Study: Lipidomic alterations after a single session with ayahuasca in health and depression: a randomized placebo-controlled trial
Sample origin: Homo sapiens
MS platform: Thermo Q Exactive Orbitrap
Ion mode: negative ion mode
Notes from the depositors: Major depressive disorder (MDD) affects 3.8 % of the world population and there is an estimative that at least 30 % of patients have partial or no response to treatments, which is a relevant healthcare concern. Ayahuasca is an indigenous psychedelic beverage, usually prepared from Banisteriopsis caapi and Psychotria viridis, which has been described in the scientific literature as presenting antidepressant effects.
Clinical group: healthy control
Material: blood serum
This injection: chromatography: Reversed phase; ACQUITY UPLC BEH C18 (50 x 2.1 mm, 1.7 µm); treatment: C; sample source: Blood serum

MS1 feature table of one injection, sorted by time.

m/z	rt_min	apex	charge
621.2984	8.54	1.5e5	-
351.2207	8.55	3.3e5	-
369.3012	8.55	2.0e5	-
365.0316	8.55	1.9e5	-
603.3056	8.55	1.6e5	-
140.9721	8.55	1.6e5	-
147.9629	8.55	1.4e5	-
345.1555	8.56	1.9e5	-
396.9835	8.56	1.5e5	-
227.1654	8.57	1.5e5	-
199.1339	8.57	1.4e5	-
126.9871	8.57	1.1e5	-
775.6144	8.58	4.6e5	-
675.5416	8.58	2.1e5	-
931.5669	8.58	1.9e5	-
299.1496	8.58	1.8e5	-
196.9944	8.58	1.6e5	-
377.0034	8.58	1.5e5	-
548.3147	8.60	2.2e5	-
300.2625	8.60	2.0e5	-
227.1290	8.60	1.7e5	-
357.1919	8.60	1.6e5	-
403.2331	8.60	1.4e5	-
270.2523	8.61	2.6e5	-
593.5155	8.61	2.3e5	-
257.1395	8.61	2.3e5	-
717.4621	8.61	2.1e5	-
846.6215	8.61	2.0e5	-
125.0432	8.61	1.7e5	-
197.9630	8.61	1.1e5	-
297.2800	8.62	3.3e5	-
199.0976	8.62	2.3e5	-
565.2679	8.63	3.4e5	-
371.1706	8.63	1.3e5	-
407.2652	8.64	3.7e5	-
586.3334	8.64	3.0e5	-
327.2539	8.64	1.9e5	-
549.2955	8.64	1.9e5	-
113.0608	8.64	1.8e5	-
173.1183	8.64	1.6e5	-
173.0455	8.64	1.2e5	-
141.0235	8.66	3.4e5	-
360.9768	8.66	2.2e5	-
224.9929	8.66	1.7e5	-
229.1079	8.66	1.6e5	-
544.2309	8.67	3.6e5	-
141.0112	8.67	3.5e5	-
460.3305	8.67	2.7e5	-
271.1189	8.67	2.3e5	-
141.0532	8.67	1.4e5	-
473.2818	8.67	1.3e5	-
835.5346	8.68	4.7e5	1
116.9209	8.68	2.1e5	-
441.0185	8.68	2.1e5	-
112.9824	8.68	1.6e5	-
343.1759	8.68	1.5e5	-
156.9809	8.68	1.3e5	-
137.0275	8.69	4.4e5	-
434.9328	8.69	2.9e5	-
829.5454	8.69	1.5e5	-
159.9755	8.71	3.1e5	-
537.4874	8.71	2.3e5	-
285.0262	8.71	1.9e5	-
118.9183	8.71	1.7e5	-
495.3178	8.71	1.7e5	-
315.1811	8.71	1.5e5	-
465.5810	8.72	4.9e5	-
387.0259	8.72	3.1e5	-
698.3287	8.72	2.5e5	-
592.3208	8.72	2.4e5	-
548.2975	8.72	2.2e5	-
257.1031	8.72	2.0e5	-
137.0245	8.72	1.1e5	-
509.3590	8.73	4.6e5	-
525.3092	8.73	3.4e5	-
855.5913	8.73	3.2e5	-
681.3019	8.73	1.9e5	-
116.5792	8.73	1.9e5	-
433.3166	8.73	1.8e5	-
366.2700	8.73	1.7e5	-
364.9853	8.73	1.6e5	-
213.1133	8.73	1.6e5	-
515.2811	8.74	3.2e5	-
542.3005	8.74	3.1e5	-
379.2519	8.74	2.5e5	-
551.3429	8.74	2.4e5	-
495.4419	8.74	2.4e5	-
793.5679	8.74	2.3e5	-
317.1604	8.74	2.2e5	-
299.1863	8.74	2.2e5	-
425.3644	8.74	2.0e5	-
300.0807	8.74	1.9e5	-
127.0401	8.74	1.9e5	-
239.1287	8.74	1.9e5	-
466.0427	8.74	1.8e5	-
283.1916	8.74	1.7e5	-
687.3089	8.74	1.5e5	-
243.1602	8.74	1.5e5	-
588.3072	8.75	1.9e5	-
125.0971	8.75	1.8e5	-
217.1080	8.75	1.6e5	-
229.1444	8.75	1.6e5	-
101.0609	8.75	1.5e5	-
116.0800	8.75	1.2e5	-
369.3013	8.77	2.4e5	-
357.1918	8.77	1.8e5	-
257.1395	8.77	1.7e5	-
225.1131	8.77	1.7e5	-
173.0454	8.77	1.6e5	-
390.2967	8.77	1.3e5	-
693.3013	8.78	2.7e5	-
411.3484	8.78	2.6e5	-
671.2962	8.78	2.5e5	-
675.5412	8.78	2.4e5	-
581.5158	8.78	2.4e5	-
203.0295	8.78	2.3e5	-
642.2626	8.78	2.2e5	-
839.5736	8.78	2.1e5	-
196.9942	8.78	1.9e5	-
803.2636	8.78	1.6e5	-
408.2867	8.78	1.5e5	-
186.1134	8.78	1.3e5	-
913.5572	8.79	2.1e5	-
510.3535	8.79	2.1e5	-
127.9965	8.79	1.8e5	-
285.2072	8.79	1.7e5	-
300.2626	8.79	1.6e5	-
173.0818	8.79	1.5e5	-
580.3392	8.80	4.8e5	-
465.5683	8.80	4.3e5	1
731.4774	8.80	2.8e5	-
616.2716	8.80	2.8e5	-
285.2708	8.80	2.6e5	-
228.0453	8.80	2.3e5	-
665.3170	8.80	2.2e5	-
846.6218	8.80	2.2e5	-
141.0615	8.80	1.8e5	-
561.3256	8.80	1.8e5	-
209.0043	8.80	1.5e5	-
253.1445	8.80	1.3e5	-
545.2844	8.81	3.6e5	-
403.1963	8.81	1.6e5	-
633.4945	8.81	1.5e5	-
271.1918	8.81	1.3e5	-
275.1503	8.81	1.0e5	-
549.2955	8.83	2.2e5	-
431.2278	8.83	1.5e5	-
442.9795	8.83	1.4e5	-
116.4532	8.83	1.4e5	-
371.2079	8.83	1.3e5	-
479.3055	8.84	2.1e5	-
116.2039	8.84	1.9e5	-
585.2767	8.84	1.5e5	-
603.3066	8.85	2.3e5	-
215.1288	8.85	2.0e5	-
509.3527	8.86	4.7e5	-
508.4808	8.86	2.7e5	-
209.9690	8.86	2.5e5	-
517.3011	8.86	2.2e5	-
457.9983	8.86	1.9e5	-
259.1556	8.86	1.4e5	-
141.0235	8.87	3.3e5	-
391.3055	8.87	2.5e5	-
625.2863	8.87	2.3e5	-
158.9889	8.87	1.9e5	-
255.1239	8.87	1.7e5	-
125.0432	8.87	1.0e5	-
484.2647	8.89	3.1e5	-
463.3282	8.89	2.7e5	-
359.1710	8.89	2.2e5	-
366.2706	8.89	2.1e5	-
203.0292	8.89	1.7e5	-
123.9020	8.89	1.4e5	-
341.2336	8.89	1.4e5	-
180.0665	8.90	2.0e5	-
527.3231	8.90	1.8e5	-
370.8689	8.90	1.5e5	-
256.9461	8.90	1.2e5	-
187.1340	8.90	1.2e5	-
317.1968	8.90	1.1e5	-
159.9787	8.90	1.1e5	-
197.9631	8.90	1.0e5	-
271.1189	8.91	2.2e5	-
264.9463	8.91	1.6e5	-
448.2916	8.92	1.9e5	-
285.2070	8.92	1.6e5	-
279.0392	8.92	1.6e5	-
159.1026	8.92	1.5e5	-
200.9452	8.92	1.2e5	-
417.3407	8.93	3.4e5	-
187.0976	8.93	2.6e5	-
333.1553	8.93	1.7e5	-
647.5114	8.93	1.7e5	-
331.1762	8.93	1.3e5	-
463.2927	8.93	1.2e5	-
255.9486	8.93	1.1e5	-
141.0109	8.95	3.3e5	-
116.3283	8.95	3.0e5	-
375.1662	8.95	2.1e5	-
227.1653	8.95	2.1e5	-
407.2655	8.95	2.0e5	-
125.0971	8.95	1.6e5	-
465.0469	8.96	4.8e5	-
202.0296	8.96	3.7e5	-
228.0453	8.96	3.0e5	-
135.0452	8.96	2.5e5	-
842.5906	8.96	2.4e5	-
717.4615	8.96	2.0e5	-
183.0330	8.96	1.8e5	-
495.3178	8.96	1.7e5	-
298.2468	8.96	1.6e5	-
378.0589	8.96	1.6e5	-
293.8914	8.96	1.6e5	-
301.0776	8.96	1.4e5	-
433.2095	8.96	1.3e5	-
396.9831	8.96	1.3e5	-
245.1030	8.96	1.1e5	-
217.0149	8.97	3.5e5	-
519.3488	8.97	2.6e5	-
597.2183	8.97	2.2e5	-
200.1737	8.97	1.7e5	-
629.3012	8.97	1.6e5	-
300.2626	8.97	1.6e5	-
311.9015	8.97	1.0e5	-
216.0044	8.97	9.2e4	-
465.0333	8.98	4.8e5	1
557.2998	8.98	4.8e5	-
676.2922	8.98	2.7e5	-
327.2539	8.98	1.7e5	-
132.8678	8.98	1.6e5	-
202.9970	8.98	1.5e5	-
418.9137	8.98	1.5e5	-
311.2227	8.98	1.4e5	-
353.3419	8.98	1.3e5	-
304.9641	9.00	2.5e5	-
327.1450	9.00	1.8e5	-
605.2506	9.00	1.5e5	-
194.9887	9.00	1.5e5	-
241.1808	9.00	1.2e5	-
887.5651	9.01	3.8e5	1
693.3017	9.01	2.3e5	-
101.0608	9.01	2.3e5	-
466.4332	9.01	1.7e5	-
227.1290	9.01	1.6e5	-
361.0117	9.01	1.4e5	-
346.1774	9.02	3.9e5	-
548.2974	9.02	2.4e5	-
621.2623	9.02	2.2e5	-
370.8691	9.02	2.0e5	-
532.2862	9.02	1.6e5	-
437.0255	9.02	1.6e5	-
264.9461	9.02	1.3e5	-
137.0245	9.02	1.2e5	-
465.5690	9.03	4.3e5	-
479.3060	9.03	1.7e5	-
156.9441	9.04	2.4e5	-
259.1552	9.04	1.7e5	-
415.2329	9.04	1.4e5	-
315.1812	9.04	1.3e5	-
541.3463	9.05	1.7e5	-
614.9844	9.05	1.4e5	-
196.9943	9.05	1.4e5	-
125.0971	9.05	1.1e5	-
239.1288	9.07	2.4e5	-
217.1080	9.07	1.8e5	-
794.5687	9.07	1.8e5	-
199.1340	9.07	1.7e5	-
364.9855	9.07	1.6e5	-
509.3155	9.07	1.5e5	-
248.0799	9.07	1.5e5	-
694.2481	9.08	2.5e5	-
577.5207	9.08	2.4e5	-
698.3289	9.08	2.3e5	-
565.2679	9.08	2.2e5	-
681.3025	9.08	1.9e5	-
336.9098	9.08	1.9e5	-
113.0609	9.08	1.9e5	-
647.5113	9.08	1.7e5	-
583.3817	9.09	2.0e5	-
659.5499	9.09	1.5e5	-
548.2585	9.10	2.2e5	-
204.0263	9.10	1.4e5	-
345.1555	9.11	2.2e5	-
241.1446	9.11	2.0e5	-
389.1822	9.11	1.9e5	-
442.9797	9.11	1.6e5	-
839.5741	9.11	1.6e5	-
582.3767	9.13	4.4e5	-
217.0136	9.13	4.1e5	-
203.9906	9.13	2.3e5	-
301.1657	9.13	2.0e5	-
287.0447	9.13	2.0e5	-
203.0294	9.13	2.0e5	-
283.1916	9.13	2.0e5	-
446.2609	9.13	1.6e5	-
466.5729	9.13	1.6e5	-
314.9153	9.13	1.4e5	-
563.2746	9.14	4.0e5	-
693.2471	9.14	3.9e5	-
637.3056	9.14	2.3e5	-
628.3433	9.14	2.0e5	-
558.3027	9.14	2.0e5	-
298.1564	9.14	1.7e5	-
359.2079	9.14	1.6e5	-
411.3485	9.14	1.6e5	-
371.1703	9.14	1.5e5	-
317.1970	9.14	1.4e5	-
318.9952	9.15	2.1e5	-
200.9451	9.15	1.7e5	-
619.3255	9.15	1.5e5	-
141.0234	9.16	3.1e5	-
183.0330	9.16	1.9e5	-
203.0296	9.16	1.8e5	-
691.5600	9.16	1.5e5	-
503.2859	9.16	1.4e5	-
439.3795	9.16	1.4e5	-
298.2469	9.16	1.3e5	-
122.0328	9.16	1.1e5	-
693.3017	9.18	2.6e5	-
585.2766	9.18	2.0e5	-
118.9182	9.18	1.8e5	-
270.2524	9.18	1.4e5	-
465.2535	9.19	2.9e5	-
264.1606	9.19	2.2e5	-
257.1031	9.19	2.0e5	-
118.9695	9.19	1.9e5	-
201.0305	9.19	1.4e5	-
341.1959	9.19	1.4e5	-
415.1977	9.19	1.2e5	-
497.3157	9.20	3.8e5	-
156.9984	9.20	2.0e5	-
132.8677	9.20	1.7e5	-
148.9701	9.20	1.6e5	-
285.2074	9.20	1.5e5	-
245.1031	9.20	1.4e5	-
529.2692	9.20	1.4e5	-
496.3414	9.20	1.3e5	-
131.0713	9.20	1.1e5	-
375.2028	9.21	1.6e5	-
313.2385	9.21	1.5e5	-
264.9463	9.21	1.5e5	-
532.9833	9.21	1.1e5	-
287.1140	9.21	1.1e5	-
200.1738	9.22	1.8e5	-
541.3460	9.22	1.4e5	-
327.2541	9.23	1.9e5	-
317.1968	9.23	1.2e5	-
635.5601	9.23	1.2e5	-
545.0151	9.23	9.8e4	-
301.0777	9.25	1.7e5	-
588.3064	9.25	1.6e5	-
448.9971	9.25	1.6e5	-
393.1712	9.25	1.2e5	-
863.5648	9.26	3.4e5	-
434.8608	9.26	1.8e5	-
375.1663	9.26	1.5e5	-
586.3339	9.27	2.0e5	-
412.9507	9.27	1.3e5	-
465.5764	9.28	2.8e5	-
347.1712	9.28	1.6e5	-
687.3094	9.28	1.5e5	-
183.0047	9.28	1.4e5	-
301.1292	9.28	1.4e5	-
445.2434	9.28	1.3e5	-
126.9872	9.28	1.2e5	-
639.5685	9.29	4.5e5	-
185.1183	9.29	2.8e5	-
445.2580	9.29	2.8e5	-
686.5685	9.29	2.6e5	-
642.5426	9.29	2.1e5	-
202.9970	9.29	1.8e5	-
353.3427	9.29	1.6e5	-
741.2961	9.29	1.5e5	-
276.9429	9.29	1.4e5	-
204.0265	9.29	1.2e5	-
255.1240	9.29	1.1e5	-
216.9919	9.31	4.6e5	-
141.0111	9.31	3.0e5	-
465.0451	9.31	2.6e5	-
801.2630	9.31	2.2e5	-
217.1080	9.31	1.9e5	-
371.2077	9.31	1.6e5	-
521.2767	9.31	1.5e5	-
387.3299	9.31	1.3e5	-
301.0108	9.31	1.3e5	-
378.9850	9.31	1.3e5	-
418.9136	9.31	1.3e5	-
213.0156	9.31	1.2e5	-
146.0247	9.32	1.8e5	-
259.1188	9.32	1.7e5	-
519.3489	9.32	1.6e5	-
227.1287	9.32	1.3e5	-
221.9994	9.32	1.3e5	-
615.5233	9.32	1.3e5	-
276.9315	9.32	1.1e5	-
203.0297	9.33	2.0e5	-
565.2682	9.33	1.7e5	-
461.2402	9.33	1.4e5	-
635.5617	9.33	1.1e5	-
137.0275	9.34	4.6e5	-
